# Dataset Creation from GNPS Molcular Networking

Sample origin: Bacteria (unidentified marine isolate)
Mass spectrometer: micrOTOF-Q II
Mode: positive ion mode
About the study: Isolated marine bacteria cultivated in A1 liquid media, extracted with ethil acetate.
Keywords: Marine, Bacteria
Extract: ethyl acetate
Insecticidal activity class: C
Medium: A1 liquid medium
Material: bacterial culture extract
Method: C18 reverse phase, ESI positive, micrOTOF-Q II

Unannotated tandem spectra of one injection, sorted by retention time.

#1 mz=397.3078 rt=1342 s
395.2683 <7%> / 382.2766 <5%> / 381.2763 <9%> / 380.2983 <5%> / 379.2943 <10%> / 362.2874 <5%> / 361.2743 <25%> / 360.1790 <5%> / 358.2761 <4%> / 357.2649 <5%> / 352.2346 <5%> / 344.2847 <5%> / 343.3960 <5%> / 343.2635 <100%> / 333.2729 <4%> / 327.2759 <5%> / 326.2356 <12%> / 325.2548 <31%> / 313.2486 <5%> / 309.1017 <6%> / 307.2342 <16%> / 306.2063 <4%> / 297.2568 <9%> / 289.2276 <8%> / 279.1719 <5%> / 269.2250 <5%> / 259.1154 <5%> / 192.8649 <5%> / 133.0880 <5%> / 131.0838 <10%> / 117.0661 <9%> / 107.0919 <7%> / 106.0576 <4%> / 96.0859 <5%> / 95.0788 <12%> / 91.0483 <10%>

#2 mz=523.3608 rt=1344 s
523.3658 <23%> / 436.3169 <9%> / 435.3147 <32%> / 418.2977 <13%> / 417.2952 <69%> / 400.2878 <28%> / 399.2897 <62%> / 381.2747 <35%> / 375.2860 <20%> / 373.2732 <13%> / 372.2975 <9%> / 371.2855 <27%> / 361.2682 <13%> / 357.2751 <29%> / 355.2691 <10%> / 345.2742 <42%> / 339.2649 <11%> / 333.2501 <9%> / 332.2658 <10%> / 331.2600 <17%> / 319.2601 <15%> / 292.2684 <17%> / 291.2669 <100%> / 289.2531 <14%> / 277.2132 <10%> / 274.2446 <10%> / 273.2525 <48%> / 123.1269 <10%> / 117.0641 <10%> / 109.1080 <18%> / 109.0268 <17%> / 107.0811 <21%> / 105.0671 <27%> / 97.0280 <16%> / 95.0835 <19%> / 91.0490 <20%>

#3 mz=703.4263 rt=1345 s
701.5206 <58%> / 701.3914 <28%> / 700.3643 <34%> / 667.3533 <23%> / 653.3747 <27%> / 565.5281 <100%> / 559.6318 <22%> / 532.3402 <26%> / 524.3898 <24%> / 523.3589 <61%> / 515.2783 <24%> / 457.2679 <30%> / 435.3053 <74%> / 419.2299 <24%> / 417.2985 <72%> / 402.2387 <26%> / 401.2872 <22%> / 400.2891 <29%> / 399.2905 <34%> / 375.2825 <40%> / 366.1965 <30%> / 357.2642 <23%> / 353.2503 <27%> / 343.2735 <36%> / 319.1183 <27%> / 314.1027 <21%> / 295.2166 <40%> / 291.2633 <57%> / 278.1136 <24%> / 268.2649 <21%> / 117.0598 <22%> / 109.0973 <44%> / 109.0509 <23%> / 105.0645 <27%> / 101.0582 <48%> / 91.0502 <32%>

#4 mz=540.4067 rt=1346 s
538.3408 <43%> / 538.0930 <33%> / 523.3737 <100%> / 507.2909 <48%> / 503.2953 <26%> / 492.3110 <25%> / 491.3175 <41%> / 487.2901 <33%> / 485.3041 <27%> / 478.2598 <37%> / 444.2882 <29%> / 417.3079 <26%> / 389.2717 <25%> / 371.3929 <41%> / 371.2476 <90%> / 367.2677 <25%> / 357.2729 <27%> / 355.2596 <58%> / 353.2560 <51%> / 346.1293 <25%> / 343.2739 <40%> / 313.2819 <28%> / 309.1906 <25%> / 307.2155 <25%> / 292.0602 <38%> / 272.1261 <25%> / 271.2039 <24%> / 157.1660 <25%> / 152.0194 <25%> / 143.0848 <50%> / 130.0376 <38%> / 127.0793 <24%> / 120.0818 <24%> / 110.0607 <25%> / 105.0659 <43%> / 102.9877 <24%>

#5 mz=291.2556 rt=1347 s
273.2449 <43%> / 257.1443 <49%> / 226.9586 <71%> / 115.9635 <100%> / 107.0999 <49%> / 105.0771 <100%> / 95.0440 <96%> / 85.0883 <37%>

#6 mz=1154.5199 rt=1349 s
1154.5247 <100%> / 1137.5118 <4%> / 969.3930 <3%> / 901.3677 <3%> / 815.3247 <2%> / 798.3044 <4%> / 797.3206 <7%> / 743.4117 <6%> / 729.3022 <7%> / 711.2827 <7%> / 690.3088 <3%> / 689.3412 <3%> / 657.3900 <2%> / 655.3599 <2%> / 643.2447 <5%> / 626.2420 <5%> / 625.2507 <3%> / 621.2867 <2%> / 604.2701 <2%> / 603.2809 <4%> / 599.3806 <2%> / 575.2844 <3%> / 559.2893 <2%> / 540.2378 <3%> / 539.2106 <5%> / 471.1848 <3%> / 453.1721 <5%> / 431.1740 <4%> / 413.2391 <3%> / 367.1353 <4%> / 346.1652 <2%> / 345.1513 <10%> / 336.2235 <3%> / 328.1572 <2%> / 327.1413 <8%> / 155.0719 <27%>

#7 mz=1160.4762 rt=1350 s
1160.4771 <100%> / 1158.7433 <3%> / 1158.4927 <3%> / 1157.5159 <10%> / 1156.5259 <10%> / 1155.5095 <5%> / 1073.4642 <4%> / 1057.3977 <5%> / 987.4014 <3%> / 969.3848 <5%> / 901.3581 <6%> / 884.3777 <5%> / 883.3630 <9%> / 816.3185 <7%> / 815.3405 <8%> / 798.3145 <3%> / 797.3107 <9%> / 743.4297 <5%> / 730.2968 <10%> / 729.3016 <10%> / 712.2928 <5%> / 711.2814 <13%> / 643.2604 <12%> / 626.2440 <7%> / 625.2375 <20%> / 559.2595 <3%> / 558.2225 <3%> / 557.2112 <6%> / 540.2150 <3%> / 539.2088 <5%> / 537.3161 <3%> / 454.1903 <4%> / 453.1605 <9%> / 367.1356 <4%> / 281.0955 <3%> / 155.0665 <7%>

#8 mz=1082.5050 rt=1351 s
1082.5072 <100%> / 1065.4989 <11%> / 1045.5585 <10%> / 733.6787 <12%> / 725.3133 <10%> / 711.3005 <11%> / 695.4321 <13%> / 688.0936 <10%> / 678.5107 <10%> / 677.3755 <13%> / 659.2723 <10%> / 643.1951 <11%> / 639.2689 <16%> / 575.2599 <12%> / 565.1525 <11%> / 564.3304 <14%> / 562.2402 <10%> / 559.2929 <27%> / 549.2612 <14%> / 545.1614 <13%> / 543.3118 <13%> / 540.3522 <10%> / 525.2002 <14%> / 503.3291 <11%> / 483.5175 <11%> / 481.2628 <11%> / 467.2502 <12%> / 464.3054 <16%> / 447.2143 <11%> / 432.1789 <19%> / 334.0286 <10%> / 297.1037 <10%> / 259.1404 <12%> / 251.1489 <10%> / 106.0761 <10%> / 101.0609 <12%>

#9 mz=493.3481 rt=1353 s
473.2982 <4%> / 458.3455 <4%> / 457.3371 <21%> / 433.2557 <3%> / 377.1848 <3%> / 372.2597 <13%> / 371.2566 <100%> / 356.2575 <5%> / 355.2547 <20%> / 355.1114 <3%> / 354.2398 <13%> / 353.2484 <49%> / 340.7043 <3%> / 335.2390 <21%> / 317.2303 <4%> / 314.2672 <5%> / 313.2799 <6%> / 307.1649 <3%> / 301.2300 <4%> / 297.3452 <3%> / 283.1916 <4%> / 277.1833 <4%> / 266.1902 <3%> / 265.1850 <4%> / 258.1958 <3%> / 159.1455 <3%> / 130.0384 <14%> / 119.0821 <4%> / 117.0644 <5%> / 109.0565 <5%> / 107.1100 <3%> / 106.0863 <6%> / 105.0720 <11%> / 96.0841 <5%> / 91.0489 <4%>

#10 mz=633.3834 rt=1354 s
631.3804 <9%> / 630.3212 <5%> / 617.3872 <19%> / 616.3833 <32%> / 615.3773 <28%> / 600.3906 <31%> / 599.3753 <56%> / 598.3708 <35%> / 597.3684 <100%> / 590.1873 <5%> / 583.3855 <6%> / 579.5146 <5%> / 506.2251 <5%> / 490.2529 <5%> / 476.1556 <5%> / 431.1193 <5%> / 390.7809 <6%> / 373.2764 <8%> / 369.2331 <5%> / 349.0875 <5%> / 335.2243 <5%> / 323.2682 <5%> / 317.2056 <9%> / 316.1313 <6%> / 313.2764 <8%> / 305.2226 <5%> / 297.1137 <5%> / 291.1376 <5%> / 283.3365 <5%> / 267.1077 <5%> / 158.0983 <5%> / 121.0937 <6%> / 120.0761 <12%> / 107.0842 <8%> / 105.0676 <8%> / 95.0545 <5%>

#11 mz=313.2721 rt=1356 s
309.7833 <15%> / 302.0927 <45%> / 299.1485 <36%> / 297.1739 <51%> / 295.0872 <74%> / 294.0700 <42%> / 287.0469 <54%> / 284.0869 <39%> / 280.2403 <39%> / 279.2281 <100%> / 277.1963 <38%> / 276.0328 <17%> / 269.1929 <23%> / 266.0898 <65%> / 255.0224 <31%> / 197.8572 <25%> / 137.1116 <34%> / 123.1247 <43%> / 123.0186 <26%> / 121.0941 <56%> / 120.0343 <51%> / 111.1152 <69%> / 109.0964 <58%> / 108.0971 <44%> / 107.0760 <43%> / 98.9051 <15%> / 95.0795 <90%> / 91.0499 <73%>

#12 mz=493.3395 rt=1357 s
491.3780 <8%> / 491.2983 <9%> / 457.3328 <23%> / 376.9352 <7%> / 375.1923 <7%> / 372.2565 <37%> / 371.2552 <100%> / 357.2780 <7%> / 356.2479 <14%> / 355.2572 <34%> / 354.2419 <24%> / 353.2485 <90%> / 339.2668 <10%> / 338.2658 <8%> / 337.2625 <9%> / 336.2410 <7%> / 335.2361 <30%> / 332.2803 <8%> / 314.2793 <19%> / 313.2644 <61%> / 302.2101 <6%> / 301.2267 <7%> / 291.1710 <6%> / 285.1684 <10%> / 277.1836 <7%> / 275.0677 <6%> / 248.0555 <10%> / 161.1534 <6%> / 133.1063 <6%> / 124.1116 <6%> / 119.0832 <11%> / 114.0802 <6%> / 107.0898 <6%> / 105.0691 <12%> / 95.0886 <9%> / 93.0641 <14%>

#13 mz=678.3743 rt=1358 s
678.3734 <100%> / 676.5528 <2%> / 676.3384 <2%> / 675.4747 <2%> / 674.6028 <1%> / 673.7850 <1%> / 673.6458 <1%> / 627.3240 <1%> / 517.3293 <1%> / 516.3317 <4%> / 515.3214 <5%> / 455.3014 <2%> / 455.1619 <2%> / 386.2558 <1%> / 353.2050 <1%> / 348.2343 <2%> / 347.0867 <2%> / 332.3229 <1%> / 331.2834 <1%> / 286.1361 <1%> / 119.0930 <2%> / 105.0656 <1%>

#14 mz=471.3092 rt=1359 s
469.3404 <7%> / 455.3142 <5%> / 453.3270 <6%> / 435.3054 <4%> / 413.2995 <7%> / 412.2876 <36%> / 411.2872 <100%> / 393.2861 <7%> / 389.3061 <3%> / 386.1547 <3%> / 378.0720 <4%> / 375.2517 <3%> / 369.2187 <4%> / 357.1317 <4%> / 356.1404 <8%> / 347.1795 <4%> / 332.0947 <4%> / 329.1781 <3%> / 321.2774 <3%> / 313.2066 <8%> / 283.1777 <3%> / 281.0853 <4%> / 277.0906 <4%> / 265.1518 <3%> / 207.1276 <4%> / 145.0981 <3%> / 130.0595 <3%> / 123.0752 <3%> / 111.0811 <4%> / 107.0841 <4%> / 105.0688 <5%> / 95.0839 <4%> / 91.0506 <11%>

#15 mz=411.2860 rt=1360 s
411.2851 <100%> / 409.3379 <13%> / 377.2661 <23%> / 376.2396 <13%> / 375.2870 <17%> / 374.2689 <13%> / 367.2317 <14%> / 367.1115 <15%> / 362.0607 <11%> / 357.2743 <30%> / 356.2537 <25%> / 348.1310 <13%> / 339.2444 <17%> / 334.3356 <11%> / 333.2258 <15%> / 333.1216 <12%> / 319.2387 <13%> / 319.1252 <10%> / 313.2153 <10%> / 308.0630 <14%> / 307.1434 <14%> / 303.0763 <12%> / 298.0396 <14%> / 280.2206 <12%> / 275.2342 <14%> / 269.1846 <11%> / 265.1534 <11%> / 237.1830 <12%> / 137.1244 <15%> / 129.0751 <16%> / 126.0332 <19%> / 123.0097 <18%> / 119.0758 <10%> / 105.0539 <11%> / 99.0270 <11%> / 95.0759 <12%>

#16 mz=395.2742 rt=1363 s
393.2941 <15%> / 381.3613 <14%> / 380.3079 <10%> / 379.2742 <11%> / 378.3273 <6%> / 378.0437 <9%> / 377.2590 <7%> / 376.2789 <50%> / 374.1940 <10%> / 363.2086 <7%> / 356.0139 <7%> / 348.2822 <11%> / 343.2720 <8%> / 341.2549 <7%> / 337.9940 <7%> / 331.2403 <10%> / 319.1291 <8%> / 318.0521 <10%> / 317.1944 <8%> / 317.0612 <12%> / 307.2083 <15%> / 291.1932 <100%> / 290.0327 <9%> / 289.2558 <13%> / 285.1340 <6%> / 282.1173 <6%> / 273.1836 <33%> / 265.1489 <8%> / 248.0767 <9%> / 152.0686 <10%> / 124.0713 <11%> / 117.0926 <9%> / 107.0669 <14%> / 105.0358 <19%> / 98.0856 <10%> / 96.0854 <13%>

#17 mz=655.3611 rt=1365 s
655.3701 <100%> / 653.3845 <9%> / 652.3475 <3%> / 642.2739 <3%> / 638.2607 <4%> / 625.3168 <3%> / 623.3771 <4%> / 619.3307 <4%> / 574.3586 <3%> / 553.4989 <3%> / 503.3674 <3%> / 467.3513 <3%> / 459.2815 <9%> / 413.2696 <3%> / 399.1156 <3%> / 364.7994 <4%> / 351.0819 <3%> / 341.9665 <3%> / 327.2448 <5%> / 315.2748 <4%> / 313.2790 <11%> / 312.0941 <3%> / 310.0549 <3%> / 307.2609 <4%> / 301.1945 <3%> / 273.7531 <3%> / 260.1187 <3%> / 160.1135 <4%> / 133.0172 <3%> / 117.0581 <4%> / 113.0198 <3%> / 111.0814 <3%> / 110.0598 <3%> / 109.0589 <3%> / 101.0575 <4%> / 95.0694 <3%>

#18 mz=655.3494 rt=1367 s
653.3900 <100%> / 652.4246 <80%> / 640.2694 <42%> / 622.4066 <38%> / 608.4911 <34%> / 585.3165 <34%> / 567.3979 <34%> / 541.3723 <35%> / 489.3636 <35%> / 487.3205 <36%> / 477.2708 <44%> / 475.0765 <39%> / 469.7027 <34%> / 452.7538 <40%> / 412.2670 <44%> / 407.2562 <38%> / 403.2426 <35%> / 399.2252 <42%> / 385.0762 <52%> / 373.2644 <39%> / 368.2761 <38%> / 364.1040 <42%> / 355.2564 <90%> / 347.1926 <36%> / 315.1050 <34%> / 314.0979 <37%> / 313.2639 <85%> / 311.2057 <36%> / 293.1283 <45%> / 267.1293 <38%> / 242.0436 <34%> / 147.1180 <41%> / 133.0846 <44%> / 130.0355 <46%> / 111.0355 <34%> / 108.0416 <45%>

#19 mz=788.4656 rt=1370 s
443.2761 <4%> / 431.3318 <8%> / 430.3234 <44%> / 429.3223 <100%> / 411.3114 <5%> / 267.2782 <6%> / 127.0385 <4%> / 97.0236 <4%>

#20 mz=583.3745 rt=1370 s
583.3689 <18%> / 581.3401 <6%> / 566.3409 <4%> / 565.2928 <4%> / 530.3474 <3%> / 374.2784 <6%> / 373.2721 <40%> / 357.2650 <8%> / 356.2698 <23%> / 355.2650 <100%> / 316.1143 <4%> / 130.0633 <7%> / 119.0827 <4%> / 107.0807 <4%> / 95.0791 <3%>

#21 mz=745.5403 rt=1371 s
743.4122 <14%> / 383.3464 <3%> / 375.2782 <3%> / 374.2732 <21%> / 373.2731 <100%> / 371.2274 <3%> / 355.2779 <4%> / 314.1107 <3%> / 109.0683 <9%> / 97.0666 <12%>

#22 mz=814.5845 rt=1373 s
814.5729 <18%> / 800.5613 <17%> / 799.5429 <36%> / 798.5518 <100%> / 797.5641 <50%> / 782.5651 <22%> / 782.3670 <16%> / 780.5510 <28%> / 779.5511 <15%> / 763.5760 <19%> / 762.5224 <75%> / 761.5240 <31%> / 745.5500 <16%> / 743.5193 <40%> / 727.5281 <16%> / 681.4204 <18%> / 457.3385 <25%> / 455.3126 <66%> / 443.2874 <32%> / 429.3045 <21%> / 424.1670 <15%> / 397.1438 <15%> / 383.2451 <38%> / 373.2545 <39%> / 372.2641 <44%> / 371.2564 <56%> / 356.2654 <42%> / 355.2670 <73%> / 354.2533 <20%> / 353.2632 <22%> / 337.2726 <17%> / 336.2370 <32%> / 335.2330 <36%> / 297.2601 <14%> / 297.1778 <16%> / 295.2163 <14%>

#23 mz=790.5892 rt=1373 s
790.5865 <100%> / 777.5897 <12%> / 774.5538 <13%> / 773.5224 <21%> / 757.2328 <14%> / 755.3782 <19%> / 705.9742 <15%> / 662.2811 <14%> / 655.3592 <25%> / 627.6071 <14%> / 593.9137 <12%> / 524.1149 <13%> / 495.2878 <12%> / 494.8504 <12%> / 431.3434 <16%> / 430.3240 <15%> / 426.0602 <12%> / 425.1284 <12%> / 400.2267 <13%> / 399.2306 <13%> / 389.2332 <12%> / 387.2737 <16%> / 383.2509 <12%> / 371.2798 <21%> / 365.1106 <14%> / 355.2812 <24%> / 353.2418 <20%> / 349.2369 <17%> / 343.2552 <12%> / 323.1184 <18%> / 319.2074 <12%> / 309.2294 <16%> / 307.2349 <13%> / 300.1834 <12%> / 291.2156 <12%> / 251.0845 <15%>

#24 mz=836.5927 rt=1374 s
836.5951 <100%> / 820.5245 <29%> / 819.6130 <18%> / 787.4060 <17%> / 703.3719 <15%> / 701.4289 <25%> / 658.3376 <18%> / 592.3628 <15%> / 563.3243 <16%> / 545.2523 <16%> / 542.1499 <21%> / 538.2721 <16%> / 526.1313 <17%> / 523.3659 <36%> / 491.2794 <17%> / 482.2331 <22%> / 462.2536 <15%> / 456.3095 <27%> / 452.8804 <22%> / 435.3339 <16%> / 421.2296 <21%> / 394.1840 <18%> / 383.2639 <16%> / 376.2430 <21%> / 375.2129 <17%> / 330.2086 <17%> / 325.2511 <17%> / 317.1022 <16%> / 298.7435 <19%> / 293.1752 <18%> / 288.0844 <17%> / 281.1207 <18%> / 270.0455 <22%> / 127.0489 <21%> / 117.0907 <18%> / 115.0785 <16%>

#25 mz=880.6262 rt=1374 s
874.4055 <52%> / 822.6535 <62%> / 775.5961 <58%> / 749.2682 <58%> / 716.8630 <67%> / 674.2122 <52%> / 635.4315 <53%> / 623.2792 <61%> / 611.3222 <53%> / 592.3443 <66%> / 589.2999 <80%> / 587.2141 <72%> / 540.2501 <59%> / 539.2696 <55%> / 535.3314 <61%> / 524.3434 <100%> / 505.3388 <61%> / 491.2477 <56%> / 471.1602 <64%> / 469.0103 <72%> / 462.9193 <53%> / 413.2663 <55%> / 410.1998 <64%> / 393.2886 <58%> / 380.2599 <55%> / 379.2620 <55%> / 370.0339 <73%> / 365.7287 <64%> / 364.2931 <52%> / 339.0596 <52%> / 329.1353 <53%> / 321.2133 <66%> / 308.1652 <75%> / 305.1865 <55%> / 276.0985 <75%> / 275.2075 <50%>

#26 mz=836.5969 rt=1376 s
821.6552 <51%> / 706.3339 <47%> / 596.2020 <54%> / 544.2153 <57%> / 541.1208 <59%> / 537.4042 <49%> / 523.3616 <93%> / 515.1937 <64%> / 510.2280 <48%> / 479.2694 <64%> / 461.1197 <52%> / 439.1792 <46%> / 437.1155 <65%> / 433.1709 <52%> / 431.2338 <81%> / 415.3016 <48%> / 411.2352 <49%> / 408.1546 <52%> / 398.2848 <69%> / 387.2034 <60%> / 383.2588 <100%> / 364.0786 <58%> / 359.2360 <62%> / 358.2316 <49%> / 341.1406 <49%> / 332.1431 <64%> / 319.0844 <54%> / 316.1096 <67%> / 309.1756 <49%> / 301.2303 <49%> / 296.2920 <46%> / 289.0675 <64%> / 288.1382 <70%> / 139.0745 <59%> / 119.0776 <75%> / 111.0623 <48%>

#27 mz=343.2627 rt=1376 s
328.0965 <6%> / 327.2188 <3%> / 327.1333 <5%> / 326.2521 <39%> / 325.2467 <100%> / 325.1211 <3%> / 323.2235 <7%> / 311.1507 <5%> / 307.2452 <15%> / 305.9620 <4%> / 301.0290 <4%> / 300.2204 <4%> / 287.2148 <4%> / 286.2198 <5%> / 276.0704 <3%> / 273.2146 <7%> / 269.1829 <17%> / 268.2153 <7%> / 265.1903 <5%> / 255.1896 <6%> / 237.1543 <5%> / 231.2073 <4%> / 144.0990 <5%> / 135.1140 <4%> / 133.0943 <5%> / 131.0822 <5%> / 123.0769 <5%> / 121.0684 <7%> / 117.0696 <10%> / 109.0892 <14%> / 108.0521 <5%> / 107.0973 <3%> / 105.0637 <15%> / 100.0661 <6%> / 97.0936 <5%> / 93.0744 <6%>

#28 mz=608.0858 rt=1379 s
606.2834 <26%> / 588.2573 <3%> / 465.0296 <4%> / 464.0293 <16%> / 463.0319 <20%> / 462.0236 <100%> / 449.0050 <7%> / 448.0196 <14%> / 447.1560 <4%> / 447.0063 <40%> / 431.9861 <22%> / 414.0235 <7%> / 371.2551 <3%> / 355.2537 <4%> / 130.0432 <6%>

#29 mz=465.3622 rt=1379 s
463.3165 <15%> / 432.1939 <7%> / 429.3547 <13%> / 417.3134 <8%> / 415.3152 <6%> / 411.3344 <6%> / 395.2215 <6%> / 381.3337 <6%> / 370.0762 <6%> / 359.2990 <6%> / 358.2784 <19%> / 357.2760 <100%> / 354.2965 <6%> / 351.3035 <6%> / 341.0786 <6%> / 340.2571 <14%> / 339.2607 <78%> / 321.2473 <15%> / 313.1582 <5%> / 302.1162 <5%> / 296.2220 <8%> / 291.1915 <6%> / 284.0454 <5%> / 272.1627 <5%> / 270.1068 <13%> / 269.1812 <10%> / 265.2117 <6%> / 133.0861 <6%> / 119.0969 <6%> / 116.0294 <6%> / 107.0802 <5%> / 98.0538 <7%> / 97.0095 <5%> / 95.0894 <12%> / 93.0622 <12%> / 92.0562 <7%>

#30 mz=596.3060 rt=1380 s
596.3003 <100%> / 594.4515 <4%> / 594.2856 <7%> / 593.4293 <5%> / 593.3019 <5%> / 581.3773 <7%> / 580.3656 <5%> / 578.3582 <6%> / 577.3594 <9%> / 563.3262 <5%> / 561.3516 <5%> / 557.1570 <4%> / 543.3601 <5%> / 542.3207 <7%> / 523.3246 <7%> / 502.1953 <4%> / 473.4532 <6%> / 461.4197 <5%> / 452.2311 <5%> / 415.0130 <5%> / 401.2834 <10%> / 389.2736 <4%> / 371.2575 <8%> / 356.2609 <4%> / 355.2502 <4%> / 326.1518 <7%> / 320.0620 <4%> / 310.0603 <4%> / 297.2518 <5%> / 251.1073 <5%> / 144.0891 <4%> / 133.0216 <5%> / 121.0634 <5%> / 114.0648 <5%> / 107.0691 <5%> / 106.0708 <5%>

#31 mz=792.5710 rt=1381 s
792.5717 <100%> / 785.4802 <3%> / 777.5252 <5%> / 776.5571 <13%> / 775.5270 <14%> / 774.5397 <4%> / 737.7636 <5%> / 556.2517 <4%> / 538.2840 <3%> / 497.1503 <3%> / 459.2576 <3%> / 457.2988 <3%> / 453.2902 <3%> / 450.3407 <3%> / 442.1226 <3%> / 441.2619 <5%> / 435.1448 <3%> / 425.3294 <3%> / 421.0810 <4%> / 420.3025 <3%> / 406.3314 <4%> / 400.1930 <3%> / 373.2706 <9%> / 371.2512 <4%> / 360.1472 <4%> / 354.2284 <3%> / 353.2234 <3%> / 331.2260 <3%> / 317.2279 <4%> / 311.2266 <3%> / 298.1795 <3%> / 268.1108 <4%> / 266.1882 <3%> / 263.1670 <3%> / 133.0926 <4%> / 109.0899 <3%>

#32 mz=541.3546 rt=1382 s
539.2982 <17%> / 526.3348 <10%> / 525.3516 <10%> / 524.3461 <17%> / 523.3421 <15%> / 509.3381 <13%> / 508.3157 <15%> / 506.3058 <9%> / 489.2896 <19%> / 487.2836 <14%> / 476.2983 <11%> / 471.2955 <14%> / 470.2975 <13%> / 460.2513 <9%> / 458.3542 <21%> / 395.2117 <9%> / 374.2740 <16%> / 373.2746 <63%> / 358.2744 <10%> / 357.2797 <20%> / 356.2596 <19%> / 355.2615 <100%> / 354.2392 <13%> / 353.2436 <13%> / 337.2469 <41%> / 335.2295 <15%> / 323.1816 <9%> / 307.2648 <9%> / 303.2106 <10%> / 261.1697 <9%> / 134.0521 <10%> / 133.0936 <23%> / 131.1248 <9%> / 107.0806 <19%> / 105.0740 <21%> / 95.0907 <10%>

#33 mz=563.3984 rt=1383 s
561.4219 <48%> / 561.3065 <34%> / 561.1398 <42%> / 560.1998 <27%> / 553.8356 <21%> / 552.2169 <22%> / 547.3138 <20%> / 546.3516 <34%> / 544.3843 <23%> / 531.3118 <22%> / 530.2938 <30%> / 529.3090 <44%> / 528.3098 <52%> / 512.3212 <22%> / 501.2934 <20%> / 484.3254 <28%> / 459.0375 <22%> / 452.2975 <24%> / 426.1656 <26%> / 392.2481 <20%> / 384.1859 <22%> / 371.2626 <23%> / 357.2757 <24%> / 353.2182 <23%> / 351.2233 <27%> / 337.2317 <25%> / 312.2520 <22%> / 312.0783 <22%> / 311.1446 <23%> / 308.2675 <26%> / 307.2528 <100%> / 291.2332 <22%> / 279.2232 <29%> / 275.0867 <21%> / 119.0814 <24%> / 107.0931 <28%>

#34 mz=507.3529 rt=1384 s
471.3296 <12%> / 429.3231 <4%> / 417.3040 <5%> / 416.3077 <16%> / 415.3036 <45%> / 399.2874 <5%> / 398.3003 <40%> / 397.2940 <100%> / 357.2777 <3%> / 356.2614 <3%> / 355.2625 <5%> / 337.3369 <4%> / 337.2445 <6%> / 271.2630 <16%> / 127.0437 <4%> / 123.1128 <3%> / 109.1029 <7%> / 109.0226 <6%> / 107.0894 <4%> / 97.0956 <8%> / 97.0248 <13%> / 95.0820 <8%>

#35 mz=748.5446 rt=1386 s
748.5424 <100%> / 745.5967 <2%> / 745.3488 <2%> / 733.5263 <3%> / 732.5192 <18%> / 731.5086 <22%> / 729.4644 <2%> / 692.3754 <2%> / 691.3892 <8%> / 651.4007 <2%> / 591.3513 <3%> / 547.3143 <2%> / 519.3559 <2%> / 512.3611 <2%> / 507.3145 <2%> / 503.2868 <3%> / 472.7573 <2%> / 467.1351 <2%> / 441.2542 <2%> / 397.2448 <2%> / 380.3071 <2%> / 363.1154 <2%> / 346.2750 <2%> / 337.3045 <2%> / 328.7437 <2%> / 317.2640 <2%> / 309.1855 <2%> / 297.1552 <3%> / 285.2260 <2%> / 267.1219 <2%> / 247.1251 <2%> / 162.1222 <2%> / 127.0356 <2%> / 117.0885 <4%> / 107.0669 <2%> / 96.0444 <2%>

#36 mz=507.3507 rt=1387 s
416.3025 <4%> / 415.3054 <33%> / 399.3096 <4%> / 398.2982 <21%> / 397.2925 <100%> / 327.2883 <5%> / 271.2652 <10%> / 145.0479 <4%> / 123.1125 <4%> / 109.1013 <7%> / 109.0254 <10%> / 97.0246 <16%> / 95.0797 <13%>

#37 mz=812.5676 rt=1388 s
812.5662 <18%> / 799.5848 <5%> / 798.5621 <6%> / 797.5399 <30%> / 796.5406 <77%> / 796.3136 <4%> / 795.5364 <50%> / 786.8835 <5%> / 779.5394 <9%> / 778.5589 <8%> / 777.5131 <6%> / 761.5287 <5%> / 760.7125 <6%> / 760.5159 <18%> / 759.5172 <20%> / 743.5103 <5%> / 390.2656 <6%> / 389.2584 <11%> / 375.2926 <6%> / 373.2653 <12%> / 372.2606 <53%> / 371.2606 <100%> / 356.2565 <4%> / 355.2545 <15%> / 354.2435 <28%> / 353.2441 <72%> / 336.2289 <9%> / 335.2400 <20%> / 319.2378 <7%> / 318.2274 <6%> / 317.2261 <7%> / 310.0123 <6%> / 292.2453 <6%> / 291.2444 <7%> / 271.1679 <4%> / 159.1085 <4%>

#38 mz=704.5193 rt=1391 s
704.5178 <100%> / 702.4282 <5%> / 689.4818 <4%> / 688.4930 <22%> / 687.4895 <43%> / 667.4017 <4%> / 652.3650 <2%> / 650.3992 <3%> / 584.3244 <2%> / 566.5325 <4%> / 565.5182 <17%> / 547.3345 <6%> / 544.2872 <3%> / 534.3132 <3%> / 531.3168 <3%> / 524.3276 <3%> / 441.2613 <4%> / 413.2581 <4%> / 400.2526 <3%> / 365.1847 <2%> / 335.7530 <3%> / 335.1292 <3%> / 321.7324 <3%> / 316.0782 <3%> / 313.2273 <8%> / 312.3540 <3%> / 296.1337 <3%> / 291.2382 <8%> / 283.1729 <3%> / 273.2730 <2%> / 273.1473 <2%> / 270.0273 <3%> / 148.0729 <3%> / 137.0761 <3%> / 133.0903 <5%> / 95.0870 <3%>

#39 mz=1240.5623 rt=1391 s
1240.5640 <100%> / 1238.6880 <5%> / 987.3861 <5%> / 901.3405 <11%> / 895.4604 <5%> / 768.4788 <5%> / 729.3027 <11%> / 719.4036 <6%> / 701.3292 <5%> / 692.3683 <18%> / 691.3813 <34%> / 630.2134 <5%> / 621.2834 <6%> / 574.3182 <6%> / 572.4214 <5%> / 570.2072 <6%> / 561.2692 <4%> / 559.3206 <5%> / 518.2199 <5%> / 476.2251 <5%> / 431.1891 <13%> / 413.1931 <5%> / 385.0702 <5%> / 371.2189 <6%> / 357.2794 <9%> / 353.2428 <6%> / 345.1581 <35%> / 329.2066 <5%> / 328.1449 <5%> / 327.1408 <29%> / 307.2648 <6%> / 279.1462 <5%> / 259.1165 <4%> / 162.0878 <5%> / 156.0861 <6%> / 155.0678 <24%>

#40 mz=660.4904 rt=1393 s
660.4847 <100%> / 658.3604 <6%> / 657.4507 <3%> / 645.4739 <3%> / 644.4612 <17%> / 643.4625 <55%> / 599.4270 <4%> / 577.3837 <2%> / 532.3305 <2%> / 511.4110 <2%> / 503.3011 <13%> / 493.3912 <2%> / 423.3360 <3%> / 415.2867 <2%> / 409.3148 <2%> / 357.2856 <3%> / 353.2158 <4%> / 351.2289 <4%> / 338.3493 <2%> / 335.2129 <2%> / 333.2716 <2%> / 317.2963 <3%> / 313.2189 <3%> / 309.1907 <5%> / 305.3083 <2%> / 296.1282 <2%> / 293.2466 <2%> / 291.2423 <11%> / 284.0811 <4%> / 273.2479 <5%> / 270.0187 <3%> / 255.0576 <2%> / 211.1389 <2%> / 155.1840 <2%> / 132.1110 <2%> / 109.1044 <3%>
